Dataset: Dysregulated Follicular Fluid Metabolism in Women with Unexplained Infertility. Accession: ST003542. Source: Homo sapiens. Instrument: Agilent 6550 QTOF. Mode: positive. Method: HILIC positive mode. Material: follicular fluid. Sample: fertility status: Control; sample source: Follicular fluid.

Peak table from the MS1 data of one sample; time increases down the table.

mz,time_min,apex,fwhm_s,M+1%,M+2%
125.070,4.45,4.2e3,101,-,-
100.111,4.45,3.4e3,121,-,-
328.245,4.45,3.1e3,18,-,-
411.223,4.45,2.8e3,60,-,-
295.164,4.45,2.3e3,81,-,-
143.079,4.45,2.1e3,64,-,-
140.078,4.45,2.1e3,64,-,-
367.133,4.45,2.0e3,35,-,-
439.218,4.45,1.9e3,52,-,-
212.093,4.54,8.3e3,52,-,-
283.129,4.54,7.7e3,52,-,-
423.223,4.54,6.8e3,66,-,-
276.086,4.54,6.3e3,64,-,-
300.213,4.54,5.6e3,27,-,-
774.593,4.54,5.5e3,32,-,-
240.124,4.54,5.4e3,47,-,-
341.169,4.54,5.1e3,36,-,-
143.116,4.54,4.6e3,97,-,-
323.174,4.54,4.0e3,95,-,-
326.172,4.54,3.7e3,36,-,-
311.160,4.54,3.6e3,69,-,-
268.116,4.54,3.4e3,23,-,-
772.580,4.54,3.2e3,21,-,-
156.111,4.54,3.0e3,89,-,-
758.563,4.54,2.9e3,26,-,-
317.112,4.54,2.9e3,68,-,-
800.609,4.54,2.7e3,18,-,-
366.202,4.54,2.6e3,61,-,-
255.135,4.54,2.6e3,27,-,-
318.144,4.54,2.5e3,52,-,-
416.211,4.54,2.1e3,44,-,-
482.261,4.54,1.9e3,28,-,-
786.594,4.60,7.9e3,26,48,-
199.153,4.60,7.6e3,56,-,-
635.275,4.60,6.2e3,30,-,-
421.208,4.60,5.5e3,141,-,-
164.926,4.60,5.3e3,27,-,-
305.111,4.60,5.0e3,40,-,-
746.561,4.60,4.7e3,21,-,-
397.208,4.60,3.9e3,55,-,-
309.146,4.60,3.9e3,69,-,-
340.187,4.60,3.6e3,36,-,-
279.065,4.60,3.6e3,27,-,-
347.121,4.60,3.4e3,52,-,-
441.283,4.60,3.4e3,36,-,-
388.146,4.60,3.4e3,40,-,-
452.251,4.60,3.2e3,41,-,-
337.161,4.60,3.0e3,55,-,-
142.096,4.60,2.9e3,61,-,-
494.261,4.60,2.9e3,57,-,-
402.162,4.60,2.8e3,52,-,-
437.238,4.60,2.7e3,77,-,-
127.084,4.60,2.6e3,69,-,-
295.130,4.60,2.6e3,82,-,-
218.083,4.60,2.4e3,57,-,-
468.244,4.60,2.1e3,27,-,-
409.207,4.60,2.1e3,36,-,-
185.137,4.68,7.9e3,56,-,-
298.178,4.68,7.1e3,29,-,-
310.197,4.68,6.7e3,35,-,-
495.292,4.68,5.9e3,34,-,-
438.273,4.68,5.8e3,73,-,-
253.107,4.68,5.5e3,41,-,-
424.257,4.68,5.5e3,38,-,-
454.274,4.68,5.2e3,60,-,-
308.162,4.68,5.0e3,79,-,-
383.232,4.68,4.8e3,21,-,-
440.251,4.68,4.8e3,39,-,-
324.193,4.68,4.0e3,69,-,-
128.117,4.68,3.9e3,96,-,-
348.154,4.68,3.9e3,41,-,-
234.075,4.68,3.7e3,52,-,-
225.131,4.68,3.6e3,26,-,-
213.168,4.68,3.5e3,104,-,-
256.098,4.68,3.5e3,94,-,-
312.210,4.68,3.3e3,29,-,-
440.283,4.68,3.1e3,20,-,-
319.130,4.68,3.1e3,30,-,-
289.120,4.68,2.7e3,81,-,-
419.191,4.68,2.4e3,45,-,-
277.118,4.68,2.4e3,109,-,-
210.050,4.74,8.1e3,20,-,-
480.339,4.74,8.0e3,16,-,-
171.155,4.74,6.9e3,47,-,-
351.205,4.74,6.9e3,85,-,-
462.232,4.74,6.4e3,32,-,-
517.275,4.74,5.9e3,33,-,-
184.121,4.74,5.8e3,133,-,-
365.214,4.74,5.7e3,50,-,-
422.240,4.74,5.5e3,56,-,-
476.249,4.74,5.3e3,51,-,-
623.387,4.74,5.2e3,47,-,-
268.172,4.74,4.8e3,29,-,-
393.213,4.74,4.5e3,88,-,-
645.368,4.74,4.5e3,28,-,-
531.291,4.74,4.5e3,24,-,-
197.137,4.74,4.3e3,95,-,-
407.192,4.74,4.3e3,59,-,-
367.235,4.74,4.3e3,66,-,-
321.163,4.74,4.0e3,56,-,-
339.203,4.74,3.9e3,24,-,-
254.105,4.74,3.6e3,51,-,-
533.268,4.74,3.2e3,29,-,-
209.174,4.74,3.1e3,83,-,-
265.048,4.74,3.1e3,57,-,-
446.240,4.74,3.0e3,43,-,-
460.254,4.74,2.9e3,20,-,-
602.326,4.74,2.6e3,16,-,-
547.283,4.74,2.6e3,47,-,-
211.189,4.74,2.5e3,38,-,-
394.211,4.74,2.3e3,72,-,-
403.196,4.74,2.3e3,61,-,-
366.255,4.74,2.2e3,24,-,-
194.116,4.74,2.1e3,22,-,-
576.310,4.82,8.1e3,41,42,-
311.211,4.82,8.1e3,47,-,-
552.349,4.82,8.0e3,50,-,-
566.323,4.82,7.2e3,29,-,-
143.072,4.82,6.7e3,16,-,-
701.404,4.82,6.7e3,47,64,-
633.366,4.82,6.6e3,37,-,-
590.323,4.82,6.6e3,37,-,-
574.332,4.82,6.5e3,33,-,-
115.053,4.82,6.1e3,20,-,-
322.176,4.82,5.9e3,88,-,-
489.279,4.82,5.8e3,37,-,-
184.071,4.82,5.4e3,24,-,-
436.251,4.82,5.4e3,56,-,-
190.200,4.82,5.1e3,41,-,-
503.296,4.82,5.0e3,33,-,-
484.296,4.82,4.7e3,20,-,-
242.195,4.82,4.7e3,60,-,-
570.351,4.82,4.1e3,20,-,-
270.189,4.82,3.9e3,96,-,-
631.352,4.82,3.7e3,33,-,-
688.409,4.82,3.5e3,33,-,-
254.193,4.82,3.4e3,55,-,-
114.891,4.82,3.4e3,24,-,-
230.186,4.82,3.2e3,29,-,-
407.235,4.82,3.2e3,16,-,-
490.284,4.82,3.1e3,16,-,-
282.187,4.82,2.7e3,113,-,-
303.247,4.82,2.3e3,37,-,-
429.238,4.82,2.2e3,43,-,-
376.238,4.82,2.2e3,20,-,-
603.517,4.88,7.7e3,47,44,-
117.056,4.88,6.9e3,16,-,-
493.276,4.88,4.1e3,24,-,-
625.396,4.88,3.1e3,37,-,-
620.354,4.88,2.8e3,33,-,-
464.247,4.88,2.7e3,42,-,-
639.385,4.88,2.4e3,29,-,-
602.278,4.94,7.6e3,15,-,-
164.932,4.94,7.2e3,24,-,-
478.322,4.94,5.9e3,29,-,-
112.894,4.94,5.5e3,33,-,-
606.299,4.94,5.0e3,24,-,-
665.576,4.94,4.2e3,16,-,-
586.310,4.94,4.0e3,17,-,-
503.326,4.94,3.9e3,48,-,-
507.203,4.94,3.4e3,24,-,-
377.223,4.94,3.2e3,38,-,-
355.183,4.94,2.9e3,24,-,-
539.335,4.94,2.9e3,25,-,-
392.121,4.94,2.8e3,20,-,-
475.260,4.94,2.2e3,24,-,-
349.080,5.02,7.7e3,52,-,-
233.242,5.02,5.2e3,37,-,-
505.206,5.02,5.0e3,32,-,-
459.301,5.02,2.8e3,43,-,-
533.336,5.02,2.7e3,28,-,-
612.391,5.02,2.7e3,24,-,-
517.339,5.02,2.1e3,38,-,-
228.179,5.08,7.7e3,60,-,-
191.006,5.08,7.6e3,16,-,-
635.329,5.08,7.1e3,24,-,-
592.286,5.08,5.8e3,24,-,-
649.343,5.08,5.1e3,24,-,-
284.145,5.08,4.3e3,29,-,-
449.254,5.08,4.1e3,37,-,-
706.369,5.08,4.0e3,17,-,-
398.226,5.08,3.9e3,24,-,-
122.923,5.08,3.8e3,20,-,-
720.381,5.08,3.0e3,16,-,-
278.042,5.08,2.8e3,52,-,-
460.300,5.08,2.1e3,36,-,-
285.236,5.15,8.2e3,26,-,-
619.352,5.15,8.0e3,37,-,-
577.375,5.15,7.3e3,35,39,-
676.409,5.15,7.2e3,37,-,-
327.189,5.15,6.8e3,28,-,-
441.275,5.15,6.7e3,48,32,34
207.183,5.15,6.6e3,104,-,-
664.411,5.15,6.4e3,33,58,-
212.184,5.15,6.0e3,50,-,-
662.395,5.15,5.8e3,37,-,-
650.395,5.15,5.5e3,28,-,-
578.310,5.15,5.4e3,21,-,-
719.450,5.15,5.4e3,33,-,-
354.253,5.15,5.3e3,42,-,-
532.323,5.15,5.2e3,33,-,-
621.369,5.15,5.2e3,29,-,-
567.355,5.15,5.1e3,42,-,-
692.389,5.15,4.9e3,17,-,-
607.386,5.15,4.7e3,37,-,-
609.369,5.15,4.2e3,33,-,-
747.444,5.15,4.2e3,29,-,-
619.386,5.15,4.2e3,37,-,-
763.422,5.15,4.1e3,21,-,-
575.360,5.15,4.0e3,17,-,-
489.311,5.15,3.9e3,43,-,-
635.394,5.15,3.9e3,37,-,-
495.307,5.15,3.8e3,18,-,-
790.487,5.15,3.8e3,25,-,-
189.132,5.15,3.7e3,22,-,-
396.253,5.15,3.6e3,43,76,-
678.424,5.15,3.6e3,33,-,-
721.445,5.15,3.6e3,21,-,-
733.428,5.15,3.5e3,24,-,-
662.428,5.15,3.4e3,28,-,-
735.445,5.15,3.4e3,28,-,-
733.463,5.15,3.3e3,21,-,-
749.405,5.15,3.3e3,17,-,-
432.268,5.15,3.3e3,33,-,-
297.236,5.15,2.8e3,70,-,-
368.271,5.15,2.7e3,33,-,-
731.449,5.15,2.5e3,21,-,-
485.299,5.15,2.5e3,28,-,-
214.200,5.23,8.1e3,33,-,-
326.262,5.23,7.4e3,42,-,-
648.414,5.23,7.1e3,28,-,-
611.385,5.23,6.9e3,47,-,-
636.412,5.23,6.9e3,28,-,-
425.285,5.23,6.8e3,37,-,-
725.463,5.23,6.6e3,33,38,-
261.237,5.23,6.6e3,26,-,-
328.278,5.23,6.5e3,22,-,-
565.376,5.23,6.3e3,33,-,-
666.426,5.23,6.2e3,37,49,72
283.220,5.23,6.2e3,47,-,-
652.411,5.23,6.2e3,42,-,-
314.263,5.23,6.1e3,30,-,-
563.362,5.23,6.0e3,17,-,-
342.257,5.23,6.0e3,47,-,-
332.273,5.23,5.9e3,26,-,-
355.364,5.23,5.9e3,56,-,-
232.211,5.23,5.8e3,50,-,-
707.449,5.23,5.8e3,25,-,-
243.226,5.23,5.6e3,22,-,-
509.314,5.23,5.4e3,60,-,-
622.393,5.23,5.3e3,25,-,-
634.396,5.23,5.2e3,28,-,-
711.450,5.23,5.1e3,40,53,-
169.142,5.23,4.8e3,57,-,-
624.408,5.23,4.8e3,21,-,-
693.434,5.23,4.7e3,28,-,-
437.281,5.23,4.7e3,36,-,-
610.397,5.23,4.7e3,21,-,-
130.133,5.23,4.7e3,26,-,-
385.298,5.23,4.6e3,30,-,-
355.238,5.23,4.6e3,69,-,-
399.313,5.23,4.5e3,42,-,-
493.309,5.23,4.5e3,41,-,-
385.263,5.23,4.4e3,47,-,-
256.150,5.23,4.3e3,17,-,-
289.231,5.23,4.2e3,33,-,-
580.352,5.23,4.1e3,50,-,-
695.449,5.23,4.0e3,47,-,-
591.250,5.23,3.9e3,17,-,-
450.282,5.23,3.8e3,21,-,-
778.487,5.23,3.8e3,21,-,-
356.273,5.23,3.7e3,56,-,-
682.426,5.23,3.6e3,37,-,-
398.758,5.23,3.5e3,32,64,-
511.331,5.23,3.3e3,40,-,-
680.433,5.23,3.3e3,37,-,-
537.346,5.23,3.2e3,28,-,-
424.268,5.23,3.1e3,24,-,-
796.505,5.23,3.0e3,25,-,-
461.292,5.23,3.0e3,17,-,-
415.274,5.23,2.9e3,43,-,-
739.473,5.23,2.8e3,28,-,-
340.278,5.23,2.8e3,47,-,-
694.427,5.23,2.8e3,37,-,-
555.350,5.23,2.8e3,38,-,-
214.847,5.23,2.8e3,18,-,-
275.253,5.23,2.8e3,33,-,-
339.197,5.23,2.8e3,35,-,-
475.305,5.23,2.7e3,40,-,-
433.278,5.23,2.7e3,45,-,-
368.236,5.23,2.6e3,60,-,-
436.287,5.23,2.6e3,28,-,-
445.287,5.23,2.5e3,51,-,-
455.795,5.23,2.5e3,32,-,-
362.234,5.23,2.5e3,40,-,-
376.245,5.23,2.4e3,24,-,-
320.710,5.23,2.4e3,44,-,-
382.751,5.23,2.3e3,23,-,-
119.059,5.23,2.3e3,49,-,-
147.159,5.29,8.1e3,18,-,-
129.137,5.29,6.6e3,26,-,-
411.272,5.29,5.0e3,40,-,-
361.236,5.29,3.8e3,36,-,-
417.269,5.29,3.4e3,43,-,-
327.718,5.29,3.4e3,32,-,-
389.751,5.29,3.3e3,28,-,-
313.229,5.29,3.3e3,65,-,-
360.231,5.29,3.2e3,40,-,-
418.274,5.29,3.1e3,24,-,-
446.789,5.29,3.1e3,28,-,-
324.712,5.29,3.0e3,18,-,-
390.757,5.29,3.0e3,24,-,-
439.290,5.29,2.9e3,26,-,-
256.173,5.29,2.9e3,83,-,-
318.712,5.29,2.8e3,49,-,-
476.307,5.29,2.8e3,32,-,-
283.193,5.29,2.8e3,49,-,-
453.794,5.29,2.6e3,19,-,-
347.227,5.29,2.6e3,37,-,-
391.755,5.29,2.6e3,37,-,-
174.894,5.29,2.5e3,24,-,-
381.751,5.29,2.5e3,36,-,-
345.224,5.29,2.2e3,19,-,-
114.101,5.38,6.2e3,19,-,-
291.134,5.38,3.9e3,117,-,-
281.148,5.38,3.2e3,26,-,-
307.166,5.38,2.9e3,141,-,-
356.233,5.38,2.9e3,52,-,-
140.116,5.38,2.6e3,36,-,-
138.090,5.38,2.1e3,49,-,-
180.901,5.46,7.2e3,44,-,-
380.185,5.46,4.6e3,105,-,-
362.171,5.46,4.4e3,141,-,-
184.054,5.46,3.5e3,18,-,-
436.786,5.46,3.1e3,31,-,-
397.208,5.46,2.8e3,30,-,-
254.139,5.46,2.6e3,26,-,-
277.117,5.46,2.4e3,46,-,-
670.695,5.46,2.3e3,18,-,-
435.223,5.46,2.1e3,30,-,-
494.261,5.46,2.1e3,30,-,-
348.190,5.46,2.0e3,30,-,-
406.216,5.46,2.0e3,30,-,-
318.144,5.46,1.9e3,30,-,-
143.000,5.46,1.7e3,30,-,-
265.119,5.55,8.3e3,52,-,-
106.085,5.55,8.1e3,23,-,-
249.074,5.55,7.3e3,28,-,-
240.124,5.55,6.8e3,40,-,-
354.166,5.55,4.7e3,30,-,-
407.193,5.55,4.6e3,48,-,-
278.878,5.55,4.5e3,30,-,-
414.808,5.55,4.3e3,31,-,-
150.110,5.55,3.6e3,30,-,-
309.146,5.55,3.2e3,49,-,-
534.765,5.55,3.1e3,26,-,-
112.075,5.55,3.1e3,26,-,-
295.130,5.55,2.8e3,30,-,-
218.083,5.55,2.5e3,26,-,-
201.100,5.55,2.4e3,26,-,-
156.111,5.55,2.3e3,36,-,-
114.065,5.55,2.3e3,30,-,-
132.100,5.55,2.2e3,21,-,-
266.103,5.55,2.2e3,30,-,-
295.165,5.55,2.2e3,30,-,-
425.202,5.55,2.2e3,26,-,-
774.677,5.55,2.0e3,26,-,-
330.145,5.55,1.9e3,26,-,-
455.115,5.55,1.9e3,18,-,-
261.124,5.55,1.8e3,26,-,-
227.147,5.55,1.5e3,26,-,-
143.080,5.55,1.3e3,26,-,-
275.103,5.61,6.3e3,40,-,-
224.129,5.61,6.1e3,49,-,-
204.066,5.61,5.8e3,30,-,-
563.498,5.61,5.7e3,18,-,-
368.181,5.61,5.7e3,36,-,-
171.148,5.61,5.1e3,26,-,-
678.500,5.61,4.8e3,18,-,-
159.046,5.61,4.6e3,49,-,-
116.106,5.61,4.5e3,30,-,-
250.985,5.61,4.5e3,26,-,-
175.088,5.61,4.1e3,36,-,-
143.116,5.61,4.1e3,36,-,-
311.161,5.61,3.8e3,30,-,-
293.149,5.61,3.8e3,120,-,-
289.119,5.61,3.7e3,36,-,-
204.121,5.61,3.4e3,26,-,-
518.792,5.61,3.3e3,26,-,-
346.176,5.61,3.1e3,117,-,-
128.069,5.61,2.9e3,16,-,-
654.723,5.61,2.7e3,26,-,-
125.070,5.61,2.5e3,30,-,-
538.532,5.61,2.4e3,26,-,-
154.049,5.61,2.1e3,20,-,-
632.737,5.61,2.1e3,26,-,-
123.054,5.61,2.0e3,26,-,-
268.155,5.61,2.0e3,30,-,-
126.054,5.61,1.9e3,20,-,-
210.132,5.61,1.9e3,26,-,-
